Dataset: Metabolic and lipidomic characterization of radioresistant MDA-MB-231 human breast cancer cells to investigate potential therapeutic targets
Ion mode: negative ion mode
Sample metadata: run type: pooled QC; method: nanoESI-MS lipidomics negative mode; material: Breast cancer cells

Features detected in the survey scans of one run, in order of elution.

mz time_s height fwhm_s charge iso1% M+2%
509.2 73 6.6e3 3 - - -
759.1 73 4.0e3 1 - - -
1062.6 73 3.2e3 2 - - -
837.6 73 2.8e3 11 1 76 -
539.6 73 4.5e3 1 - - -
567.5 73 4.1e3 1 - - -
1067.9 74 3.8e3 7 1 92 -
579.1 74 3.6e3 10 - - -
568.2 74 6.2e3 5 - - -
550.0 74 3.9e3 2 - - -
747.7 74 6.5e3 1 1 76 -
538.6 74 4.2e3 5 - - -
596.6 74 4.2e3 2 - - -
633.0 74 3.8e3 6 1 48 -
551.1 74 3.5e3 7 - - -
792.5 74 3.2e3 4 1 74 -
582.7 74 7.2e3 7 - - -
776.6 74 3.9e3 2 - - -
549.3 74 3.2e3 9 - - -
791.5 74 3.1e3 5 - - -
616.0 74 6.9e3 7 - - -
578.3 74 4.6e3 2 - - -
886.3 74 4.5e3 3 - - -
1040.9 74 3.2e3 2 - - -
591.5 74 3.0e3 3 - - -
1065.4 74 2.9e3 2 - - -
560.6 74 5.3e3 7 - - -
567.2 74 5.3e3 4 - - -
556.9 74 5.1e3 6 - - -
836.5 74 5.0e3 7 - - -
590.8 74 3.9e3 6 - - -
511.4 74 3.7e3 2 - - -
719.6 74 3.2e3 3 - - -
804.5 74 3.2e3 7 - - -
1087.3 74 3.1e3 13 - - -
607.6 74 4.3e3 6 - - -
589.1 74 4.3e3 2 - - -
622.1 74 3.0e3 12 - - -
642.0 74 3.0e3 16 - - -
1043.6 74 2.8e3 10 - - -
596.2 74 6.5e3 7 - - -
607.0 74 6.1e3 5 - - -
592.1 74 5.0e3 5 - - -
624.2 74 3.0e3 3 - - -
605.0 74 2.8e3 1 - - -
601.0 74 2.8e3 8 - - -
561.8 75 6.7e3 1 - - -
534.3 75 6.2e3 5 - - -
630.3 75 3.1e3 7 - - -
1064.6 75 3.0e3 8 - - -
832.6 75 2.9e3 4 - - -
748.5 75 5.7e3 4 - - -
718.5 75 4.7e3 3 - - -
580.3 75 4.5e3 14 - - -
835.9 75 4.5e3 2 - - -
810.4 75 4.2e3 11 - - -
1042.4 75 3.1e3 2 - - -
631.8 75 3.0e3 4 - - -
911.6 75 2.8e3 7 - - -
616.2 75 5.8e3 2 1 64 -
863.8 75 4.6e3 1 - - -
637.0 75 2.8e3 9 - - -
1041.7 75 4.4e3 2 - - -
1087.5 75 3.7e3 3 - - -
637.7 75 3.1e3 2 - - -
831.5 75 3.1e3 1 - - -
1063.1 75 2.9e3 4 - - -
581.6 75 3.9e3 10 - - -
1064.5 75 3.8e3 8 1 98 -
783.6 75 3.8e3 2 - - -
889.6 75 3.4e3 6 - - -
1041.5 75 3.3e3 5 - - -
548.9 75 3.0e3 6 - - -
747.6 75 7.0e3 7 - - -
595.2 75 5.8e3 6 - - -
886.7 75 5.5e3 1 - - -
805.5 75 4.9e3 8 - - -
540.2 75 3.9e3 3 - - -
540.1 75 3.5e3 7 - - -
750.5 75 3.4e3 5 - - -
1086.4 75 2.7e3 5 - - -
595.6 75 4.6e3 3 - - -
819.5 75 4.4e3 6 - - -
632.2 75 3.9e3 5 - - -
790.6 75 3.9e3 1 - - -
1039.7 75 3.2e3 9 - - -
785.1 75 6.9e3 3 - - -
863.6 75 5.4e3 4 - - -
590.1 75 4.7e3 8 - - -
612.8 75 4.3e3 1 - - -
1066.7 75 3.5e3 3 - - -
774.4 75 3.3e3 8 - - -
579.8 75 3.1e3 3 - - -
538.1 76 6.5e3 12 - - -
597.3 76 3.9e3 6 - - -
865.5 76 3.1e3 4 - - -
1042.5 76 3.0e3 11 - - -
773.6 76 2.8e3 5 - - -
550.2 76 4.9e3 13 - - -
775.5 76 4.3e3 2 1 69 -
593.2 76 4.1e3 5 - - -
569.2 76 3.6e3 4 - - -
746.5 76 3.1e3 13 - - -
548.3 76 2.9e3 4 - - -
612.9 76 5.4e3 8 - - -
567.3 76 5.4e3 2 - - -
560.2 76 5.2e3 2 - - -
758.3 76 5.2e3 6 - - -
611.9 76 4.9e3 2 - - -
806.6 76 4.3e3 11 - - -
812.6 76 3.3e3 5 - - -
1085.7 76 3.1e3 4 1 94 -
509.0 76 5.9e3 5 - - -
512.1 76 2.8e3 8 - - -
569.0 76 2.8e3 9 - - -
609.3 76 6.3e3 8 - - -
834.7 76 4.8e3 3 - - -
790.3 76 5.4e3 9 - - -
718.6 76 5.1e3 6 - - -
535.8 76 5.0e3 1 - - -
1041.0 76 3.5e3 1 - - -
593.2 76 3.5e3 3 - - -
551.4 76 3.1e3 1 - - -
1059.7 76 2.8e3 5 - - -
808.1 76 6.4e3 3 - - -
565.7 76 6.3e3 3 - - -
592.4 76 4.2e3 1 - - -
766.5 76 3.8e3 2 - - -
862.6 76 3.3e3 7 - - -
837.5 76 2.9e3 7 - - -
589.0 77 4.4e3 7 - - -
722.7 77 3.5e3 2 - - -
761.5 77 6.5e3 5 - - -
613.3 77 4.0e3 4 - - -
749.5 77 3.6e3 7 - - -
836.1 77 3.2e3 1 - - -
1037.9 77 2.9e3 5 - - -
819.3 77 2.9e3 3 - - -
634.1 77 2.8e3 6 - - -
577.9 77 5.3e3 2 - - -
600.0 77 3.6e3 5 - - -
857.6 77 2.9e3 3 - - -
630.9 77 4.7e3 8 - - -
511.4 77 4.3e3 2 - - -
887.6 77 6.9e3 4 - - -
818.7 77 4.7e3 1 - - -
597.2 77 4.1e3 8 - - -
639.9 77 3.6e3 3 - - -
859.6 77 3.1e3 6 - - -
1014.6 77 2.9e3 5 - - -
612.2 77 6.1e3 3 - - -
512.1 77 3.0e3 1 - - -
616.2 77 6.7e3 4 - - -
748.6 77 6.5e3 4 - - -
509.1 77 5.9e3 6 - - -
533.6 77 3.1e3 6 - - -
549.4 77 3.0e3 9 - - -
889.7 77 2.8e3 3 - - -
596.2 77 6.2e3 5 - - -
758.8 77 4.9e3 2 - - -
1066.3 77 4.0e3 4 - - -
831.9 77 3.6e3 14 - - -
558.7 78 6.8e3 3 - - -
719.6 78 3.6e3 6 - - -
775.5 78 3.5e3 5 - - -
831.3 78 3.3e3 13 - - -
792.4 78 2.9e3 4 1 59 -
560.1 78 6.5e3 9 - - -
809.2 78 4.3e3 4 - - -
578.5 78 3.8e3 1 - - -
549.4 78 3.0e3 1 - - -
606.9 78 5.5e3 6 - - -
511.1 78 5.5e3 9 1 54 -
861.6 78 4.7e3 8 - - -
639.9 78 3.5e3 6 - - -
556.5 78 3.3e3 4 - - -
863.6 78 5.8e3 4 1 55 -
607.2 78 4.4e3 1 - - -
579.0 78 4.3e3 3 - - -
1040.7 78 3.9e3 4 - - -
1040.1 78 2.9e3 3 - - -
865.5 78 2.8e3 6 - - -
578.2 78 6.2e3 6 - - -
635.8 78 3.2e3 9 - - -
1069.3 78 3.0e3 3 - - -
552.4 78 3.0e3 2 - - -
595.2 78 5.8e3 3 - - -
789.1 78 5.6e3 3 - - -
790.7 78 4.3e3 1 - - -
774.5 78 3.4e3 9 - - -
886.2 78 3.3e3 2 - - -
550.5 78 2.9e3 3 - - -
583.3 78 6.6e3 1 - - -
631.0 78 3.9e3 6 - - -
836.6 78 3.8e3 5 - - -
600.3 78 3.5e3 1 - - -
888.4 78 3.2e3 2 - - -
820.5 78 2.8e3 4 1 72 -
785.1 78 5.8e3 2 - - -
593.6 78 4.4e3 1 - - -
598.1 78 2.8e3 10 - - -
615.9 79 6.6e3 6 - - -
718.6 79 5.9e3 4 - - -
559.8 79 4.9e3 11 - - -
577.3 79 3.7e3 16 - - -
1067.0 79 3.3e3 2 - - -
533.4 79 3.2e3 15 - - -
816.4 79 2.9e3 10 - - -
884.6 79 2.7e3 2 - - -
611.0 79 7.2e3 6 - - -
539.0 79 6.6e3 10 - - -
568.2 79 6.3e3 8 - - -
595.5 79 6.2e3 1 - - -
761.0 79 5.6e3 3 - - -
592.2 79 5.2e3 8 - - -
567.0 79 4.8e3 7 - - -
596.5 79 4.7e3 2 - - -
1061.3 79 3.0e3 1 1 80 -
583.2 79 7.1e3 9 - - -
615.0 79 3.7e3 4 - - -
1038.6 79 3.5e3 6 1 86 -
633.3 79 3.3e3 2 - - -
1040.5 79 4.2e3 19 - - -
864.7 79 3.7e3 3 - - -
548.0 79 3.0e3 2 - - -
844.5 79 3.0e3 10 1 53 -
747.7 79 6.3e3 1 - - -
511.1 79 5.5e3 3 1 47 -
776.6 79 3.6e3 5 - - -
590.8 79 3.5e3 4 - - -
719.7 79 3.2e3 1 - - -
791.3 79 2.9e3 6 - - -
634.6 79 2.8e3 11 1 64 -
613.5 79 4.6e3 3 - - -
833.9 79 3.5e3 16 - - -
642.2 79 3.1e3 5 - - -
764.6 79 3.0e3 10 1 67 -
539.3 79 4.7e3 2 - - -
600.1 79 4.7e3 10 1 59 -
1034.3 79 3.3e3 1 1 60 -
889.6 79 3.1e3 7 - - -
818.4 79 5.9e3 7 - - -
611.4 79 5.6e3 1 - - -
576.1 79 5.0e3 11 - - -
790.0 79 4.1e3 4 - - -
540.1 79 3.9e3 7 - - -
750.6 79 3.5e3 12 - - -
766.5 79 3.3e3 6 - - -
1059.4 79 3.0e3 5 - - -
600.5 79 2.9e3 4 - - -
590.1 80 5.3e3 6 - - -
556.7 80 4.5e3 3 - - -
1068.7 80 4.3e3 3 - - -
577.6 80 4.1e3 3 - - -
805.5 80 3.7e3 2 - - -
836.3 80 3.6e3 8 - - -
1064.5 80 3.4e3 13 - - -
833.8 80 3.2e3 1 - - -
508.4 80 3.0e3 4 - - -
1060.7 80 2.8e3 2 - - -
888.7 80 3.8e3 4 - - -
1067.6 80 3.8e3 4 - - -
641.3 80 2.8e3 8 - - -
578.4 80 4.1e3 1 - - -
1037.6 80 3.0e3 12 - - -
581.3 80 2.9e3 3 - - -
848.4 80 2.8e3 1 - - -
559.2 80 6.4e3 4 - - -
758.6 80 3.9e3 2 - - -
883.6 80 3.4e3 7 - - -
634.2 80 3.2e3 2 - - -
886.6 80 6.3e3 6 - - -
595.1 80 5.9e3 7 - - -
608.1 80 5.6e3 3 - - -
580.2 80 5.3e3 14 - - -
834.7 80 4.1e3 3 - - -
806.7 80 3.9e3 3 - - -
861.8 80 3.5e3 2 1 74 -
635.0 80 2.9e3 13 - - -
611.9 80 4.4e3 2 - - -
1040.8 80 3.7e3 4 - - -
1064.5 80 3.4e3 9 - - -
764.4 80 3.1e3 12 - - -
568.2 80 6.6e3 5 - - -
789.6 80 4.8e3 1 - - -
1066.2 80 4.4e3 12 - - -
784.9 80 4.4e3 2 - - -
1062.4 80 3.4e3 1 - - -
1064.1 80 3.0e3 7 - - -
1014.5 80 2.9e3 5 - - -
625.0 80 2.8e3 7 - - -
582.1 81 6.4e3 6 - - -
835.7 81 5.9e3 6 - - -
863.7 81 5.1e3 4 - - -
568.4 81 4.9e3 1 - - -
580.3 81 4.8e3 2 - - -
534.0 81 4.3e3 11 - - -
834.5 81 3.6e3 9 - - -
1067.6 81 3.4e3 10 - - -
775.6 81 3.3e3 7 - - -
617.8 81 3.3e3 8 1 55 -
511.3 81 3.7e3 1 - - -
642.1 81 3.2e3 3 - - -
1069.3 81 3.0e3 5 - - -
606.9 81 6.3e3 7 - - -
534.3 81 4.4e3 3 - - -
759.0 81 4.0e3 5 - - -
533.1 81 3.4e3 12 - - -
632.3 81 3.2e3 6 - - -
1087.3 81 3.0e3 9 - - -
804.8 81 3.0e3 7 - - -
1039.9 81 2.9e3 4 - - -
509.0 81 6.2e3 10 - - -
557.0 81 4.6e3 9 - - -
790.4 81 4.5e3 6 1 40 -
632.4 81 4.0e3 15 - - -
632.6 81 3.9e3 4 - - -
579.0 81 3.4e3 10 - - -
1012.6 81 3.3e3 8 1 81 -
577.2 81 3.2e3 7 - - -
1037.7 81 2.8e3 2 - - -
747.6 81 7.0e3 3 - - -
592.1 81 5.1e3 3 - - -
819.5 81 4.4e3 5 1 55 -
618.1 81 4.4e3 8 - - -
632.1 81 3.9e3 7 - - -
557.6 81 3.2e3 4 - - -
812.6 81 3.0e3 5 1 69 -
599.8 81 3.5e3 5 - - -
722.4 81 3.0e3 6 - - -
766.5 81 3.0e3 5 1 73 -
811.5 81 2.9e3 3 - - -
846.6 81 2.9e3 7 - - -
837.6 81 2.9e3 5 1 82 -
612.1 81 5.7e3 16 - - -
587.8 81 5.0e3 4 - - -
617.1 81 4.1e3 5 - - -
598.1 81 4.0e3 23 - - -
597.2 81 3.9e3 4 - - -
776.5 81 3.7e3 8 1 63 -
836.8 81 3.3e3 2 - - -
750.4 81 3.2e3 3 - - -
598.6 81 3.0e3 4 - - -
633.0 82 4.0e3 13 - - -
540.1 82 3.8e3 6 - - -
577.7 82 3.4e3 2 - - -
538.4 82 4.9e3 1 - - -
607.5 82 3.8e3 3 - - -
883.6 82 3.1e3 3 1 79 -
835.5 82 5.8e3 3 1 63 -
747.9 82 5.4e3 1 - - -
1066.9 82 4.6e3 4 - - -
810.6 82 4.5e3 3 - - -
549.0 82 4.0e3 2 - - -
861.5 82 3.3e3 4 - - -
838.5 82 2.8e3 6 - - -
608.5 82 6.4e3 6 - - -
582.6 82 6.2e3 4 - - -
612.9 82 5.6e3 11 - - -
511.4 82 3.9e3 2 - - -
630.9 82 3.4e3 3 - - -
834.0 82 3.2e3 5 - - -
1042.0 82 3.2e3 4 - - -
721.6 82 2.9e3 2 - - -
718.3 82 4.8e3 0 - - -
757.8 82 4.4e3 2 - - -
550.3 82 4.1e3 2 - - -
810.8 82 3.6e3 6 - - -
550.8 82 3.4e3 5 - - -
784.1 82 5.5e3 16 - - -
578.4 82 4.6e3 3 1 52 -
581.1 82 3.8e3 8 - - -
1038.6 82 3.8e3 4 - - -
589.6 82 3.5e3 3 - - -
640.2 82 3.3e3 1 - - -
1062.5 82 3.3e3 12 - - -
607.1 82 5.1e3 3 - - -
1040.5 82 4.6e3 6 - - -
552.2 82 4.4e3 7 - - -
888.6 82 3.8e3 4 - - -
1087.3 82 2.9e3 2 - - -
776.3 82 2.9e3 3 - - -
1038.7 82 2.8e3 2 - - -
582.3 82 6.2e3 4 - - -
511.1 82 5.4e3 7 - - -
659.4 82 3.6e3 1 - - -
761.4 83 6.5e3 4 - - -
593.2 83 3.9e3 5 - - -
579.3 83 3.5e3 3 - - -
792.4 83 3.4e3 3 - - -
626.2 83 3.4e3 9 - - -
581.7 83 3.3e3 3 - - -
776.8 83 3.1e3 2 - - -
605.9 83 2.9e3 1 - - -
718.6 83 6.0e3 5 1 62 -
758.0 83 5.5e3 11 - - -
588.1 83 4.7e3 5 - - -
508.7 83 4.7e3 3 - - -
617.0 83 3.8e3 9 - - -
551.7 83 3.5e3 14 - - -
